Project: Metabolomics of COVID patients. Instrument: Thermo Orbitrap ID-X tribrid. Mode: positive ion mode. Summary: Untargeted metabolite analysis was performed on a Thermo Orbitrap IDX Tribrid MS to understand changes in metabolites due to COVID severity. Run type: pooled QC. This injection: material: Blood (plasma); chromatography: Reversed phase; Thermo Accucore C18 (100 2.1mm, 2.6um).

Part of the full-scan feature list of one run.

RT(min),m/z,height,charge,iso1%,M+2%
11.53,377.345,9.2e5,-,-,-
11.53,381.286,6.1e5,-,-,-
11.53,361.322,5.5e5,-,-,-
11.53,625.955,4.1e5,2,108,-
11.53,109.101,3.1e5,-,-,-
11.53,184.073,2.7e5,-,-,-
11.53,325.162,2.7e5,-,-,-
11.53,299.147,2.3e5,-,-,-
11.53,183.102,2.1e5,-,-,-
11.53,527.313,1.8e5,-,-,-
11.53,504.306,1.8e5,-,-,-
11.53,618.468,1.6e5,-,-,-
11.53,801.576,1.5e5,-,-,-
11.54,461.241,9.4e5,1,30,-
11.54,519.325,5.4e5,-,-,-
11.54,370.300,4.6e5,2,59,-
11.54,240.100,1.6e5,-,-,-
11.54,365.193,1.5e5,-,-,-
11.55,438.812,4.8e5,2,58,-
11.55,251.125,2.8e5,-,-,-
11.55,173.536,2.7e5,-,-,-
11.55,269.136,2.4e5,-,-,-
11.55,169.086,2.4e5,-,-,-
11.55,369.300,1.6e5,-,-,-
11.56,444.271,1.8e6,-,-,-
11.56,297.131,3.0e5,-,-,-
11.56,178.090,1.9e5,-,-,-
11.56,455.788,1.9e5,-,-,-
11.56,241.105,1.6e5,-,-,-
11.57,446.801,1.5e6,2,48,-
11.57,392.288,3.4e5,-,-,-
11.57,253.105,2.9e5,-,-,-
11.57,508.340,2.8e5,-,-,-
11.57,183.102,1.7e5,-,-,-
11.58,450.358,1.0e6,1,30,-
11.59,268.650,1.7e5,-,-,-
11.60,522.355,1.7e6,1,34,6
11.60,546.356,9.8e5,1,28,-
11.60,171.149,3.1e5,-,-,-
11.60,284.666,1.8e5,2,51,-
